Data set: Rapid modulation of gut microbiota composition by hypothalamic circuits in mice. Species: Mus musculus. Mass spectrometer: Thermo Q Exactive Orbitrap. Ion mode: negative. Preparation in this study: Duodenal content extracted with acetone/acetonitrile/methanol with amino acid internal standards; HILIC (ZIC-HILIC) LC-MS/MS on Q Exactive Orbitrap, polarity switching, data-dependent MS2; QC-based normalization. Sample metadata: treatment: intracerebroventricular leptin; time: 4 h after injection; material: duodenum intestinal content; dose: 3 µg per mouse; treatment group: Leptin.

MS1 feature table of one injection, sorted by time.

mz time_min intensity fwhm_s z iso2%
80.9655 3.40 1.2e5 19 - -
243.0092 3.40 1.1e5 23 - -
406.1546 3.40 1.1e5 20 - -
136.9755 3.40 1.1e5 23 - -
747.4985 3.40 1.0e5 16 - -
719.4675 3.40 9.3e4 23 - -
61.9866 3.40 9.2e4 16 - -
167.0394 3.40 8.4e4 16 - -
125.0005 3.40 8.0e4 29 - -
162.8951 3.40 6.7e4 16 - -
138.9718 3.40 6.5e4 23 - -
69.0094 3.40 5.8e4 36 - -
160.8981 3.40 4.7e4 39 - -
128.9305 3.40 4.5e4 33 - -
178.9781 3.45 2.0e5 257 - -
697.4832 3.45 1.7e5 33 - -
170.0470 3.45 1.5e5 13 - -
91.9910 3.45 1.2e5 19 - -
497.2031 3.45 1.1e5 16 - -
117.0570 3.45 8.3e4 55 - -
91.0291 3.45 7.7e4 46 - -
165.0314 3.45 7.2e4 59 - -
121.0307 3.45 4.4e4 153 - -
144.0677 3.51 2.9e5 16 - -
251.0521 3.51 2.2e5 20 - -
239.0775 3.51 2.2e5 13 - -
182.0234 3.51 1.9e5 13 - -
90.9813 3.51 1.5e5 45 - -
161.0484 3.51 1.3e5 33 - -
263.0380 3.51 1.1e5 13 - -
366.9848 3.51 1.1e5 124 - -
74.0248 3.51 8.7e4 13 - -
183.0339 3.51 7.9e4 13 - -
182.9229 3.51 6.5e4 173 - -
421.1838 3.51 6.3e4 13 - -
399.1665 3.51 6.0e4 16 - -
648.3446 3.51 4.9e4 30 - -
101.0254 3.51 4.9e4 36 - -
164.0478 3.51 4.5e4 42 - -
279.1017 3.51 4.2e4 23 - -
140.9874 3.51 3.4e4 33 - -
699.4992 3.56 4.9e5 39 1 -
116.0366 3.56 2.5e5 16 - -
131.0361 3.56 2.3e5 33 - -
71.0139 3.56 1.6e5 36 - -
113.0257 3.56 1.3e5 33 - -
153.0238 3.56 5.5e4 16 - -
157.8731 3.56 4.8e4 33 - -
163.0161 3.56 3.2e4 23 - -
850.3697 3.62 1.7e5 16 - -
247.0630 3.62 8.0e4 16 - -
187.0428 3.62 5.5e4 16 - -
136.0163 3.62 4.2e4 26 - -
173.0477 3.62 3.5e4 20 - -
134.8664 3.67 7.3e5 39 - -
414.0647 3.67 1.5e5 13 - -
485.1655 3.67 8.0e4 13 - -
159.8879 3.67 7.5e4 10 - -
717.4729 3.67 6.2e4 26 - -
236.0051 3.67 6.0e4 23 - -
138.8614 3.67 5.8e4 26 - -
246.9410 3.67 5.6e4 13 - -
136.0528 3.67 5.4e4 23 - -
149.9894 3.67 3.7e4 20 - -
122.0260 3.67 3.6e4 20 - -
145.0631 3.67 3.6e4 33 - -
131.0474 3.73 6.2e5 13 - -
254.0153 3.73 5.6e5 16 - -
232.0652 3.73 5.4e5 16 - -
671.4660 3.73 4.9e5 36 1 12
150.0363 3.73 4.4e5 16 - -
182.9826 3.73 3.9e5 20 - -
136.8643 3.73 3.4e5 42 - -
330.0241 3.73 1.9e5 20 - -
88.0411 3.73 1.8e5 13 - -
246.0983 3.73 1.6e5 13 - -
135.0326 3.73 1.6e5 30 - -
192.0345 3.73 1.5e5 16 - -
248.0778 3.73 1.3e5 13 - -
217.0834 3.73 1.2e5 13 - -
268.0305 3.73 1.2e5 16 - -
296.0809 3.73 1.2e5 20 - -
183.0055 3.73 1.2e5 68 - -
333.0285 3.73 1.1e5 23 - -
474.2024 3.73 9.9e4 13 - -
229.0097 3.73 9.6e4 36 - -
492.2267 3.73 9.5e4 26 - -
182.9747 3.73 7.5e4 26 - -
138.0320 3.73 7.1e4 30 - -
286.0416 3.73 5.8e4 23 - -
187.8616 3.73 4.2e4 13 - -
734.4622 3.73 4.2e4 13 - -
134.0373 3.73 3.0e4 20 - -
378.1594 3.78 3.7e5 23 - -
304.0972 3.78 2.8e5 20 - -
367.0931 3.78 2.0e5 13 - -
413.2407 3.78 1.7e5 13 - -
183.0006 3.78 1.4e5 46 - -
403.1610 3.78 1.1e5 16 - -
762.4969 3.78 7.7e4 13 - -
176.0032 3.78 6.7e4 26 - -
332.0809 3.78 6.1e4 13 - -
85.0299 3.78 4.0e4 33 - -
251.0408 3.78 3.3e4 20 - -
393.0648 3.84 1.3e5 23 - -
340.0743 3.84 7.8e4 16 - -
701.5076 3.84 6.5e4 39 - -
803.3968 3.84 5.8e4 16 - -
158.0832 3.84 4.5e4 200 - -
283.0821 3.89 1.5e5 16 - -
237.0441 3.89 4.2e4 33 - -
162.0319 3.89 4.2e4 29 - -
182.9812 3.94 3.4e5 88 - -
90.9808 3.94 1.4e5 52 - -
306.1016 3.94 8.1e4 29 - -
499.3081 4.00 3.8e5 23 - -
258.9913 4.00 1.8e5 29 - -
313.0863 4.00 4.6e4 16 - -
498.3493 4.05 1.2e5 26 - -
201.0234 4.05 7.9e4 13 - -
334.0966 4.05 6.8e4 36 - -
498.5930 4.05 6.1e4 36 - -
349.1505 4.05 4.8e4 13 - -
110.0260 4.05 3.3e4 36 - -
498.2592 4.11 4.3e5 32 - -
499.2540 4.11 1.5e5 13 - -
507.2220 4.11 1.3e5 13 - -
140.0113 4.11 6.5e4 140 - -
183.0559 4.11 6.1e4 163 - -
277.5072 4.11 5.4e4 42 - -
229.0868 4.11 4.7e4 173 - -
151.0079 4.11 4.5e4 13 - -
70.9484 4.11 2.6e4 36 - -
484.2734 4.16 1.8e5 26 - -
329.0304 4.16 1.5e5 19 - -
91.9910 4.16 1.4e5 29 - -
118.0523 4.16 4.2e4 101 - -
389.1453 4.16 3.7e4 13 - -
171.0786 4.16 3.0e4 55 - -
226.0031 4.21 2.8e5 16 - -
394.1541 4.21 1.5e5 16 - -
209.0672 4.21 8.7e4 52 - -
128.0704 4.27 1.4e5 16 - -
310.1771 4.27 5.5e4 23 - -
405.1707 4.27 5.2e4 16 - -
373.1732 4.27 4.7e4 20 - -
184.9851 4.27 2.5e4 26 - -
132.8690 4.32 5.7e5 20 - -
716.3823 4.32 9.6e4 16 - -
91.0114 4.32 7.4e4 16 - -
485.2767 4.32 5.9e4 23 - -
304.0863 4.32 3.9e4 23 - -
102.0206 4.32 3.1e4 59 - -
182.9827 4.38 4.0e5 26 - -
259.0931 4.38 2.7e5 16 - -
208.0289 4.38 1.5e5 19 - -
183.0051 4.38 1.0e5 20 - -
556.3318 4.38 9.8e4 19 - -
173.0574 4.38 8.6e4 19 - -
302.0660 4.43 4.5e5 13 - -
103.0047 4.43 3.9e5 19 - -
218.0673 4.43 2.6e5 16 - -
329.0825 4.43 2.2e5 39 - -
280.0782 4.43 2.2e5 13 - -
329.1027 4.43 1.4e5 26 - -
253.0599 4.43 1.4e5 13 - -
186.0781 4.43 1.2e5 36 - -
521.2379 4.43 1.1e5 16 - -
439.1611 4.43 1.0e5 26 - -
769.5050 4.43 8.2e4 26 1 -
494.3117 4.43 7.4e4 36 - -
115.9219 4.43 4.8e4 49 - -
179.0359 4.43 4.5e4 62 - -
162.0407 4.43 3.0e4 19 - -
554.3162 4.49 4.8e5 19 1 -
135.0263 4.49 3.6e5 13 - -
371.1934 4.49 2.0e5 16 - -
130.0522 4.49 1.3e5 23 - -
251.0595 4.49 1.1e5 23 - -
771.5205 4.49 7.2e4 26 - -
416.1924 4.49 6.9e4 26 - -
410.1755 4.49 6.1e4 13 - -
422.1525 4.49 6.0e4 36 - -
377.1459 4.49 4.3e4 19 - -
407.1701 4.49 3.5e4 16 - -
129.9374 4.49 2.3e4 23 - -
745.5035 4.54 5.9e5 19 1 -
773.5367 4.54 4.2e5 23 1 -
91.0273 4.54 1.7e5 55 - -
528.2624 4.54 1.6e5 33 1 -
270.1453 4.54 1.2e5 16 - -
359.1577 4.54 7.3e4 19 - -
158.0468 4.54 5.0e4 16 - -
306.1224 4.54 4.1e4 16 - -
406.1911 4.54 3.7e4 26 - -
83.0600 4.54 3.3e4 16 - -
90.9865 4.54 3.0e4 62 - -
182.9824 4.59 4.0e5 62 - -
173.0058 4.59 3.7e5 16 - -
533.1652 4.59 2.9e5 20 1 -
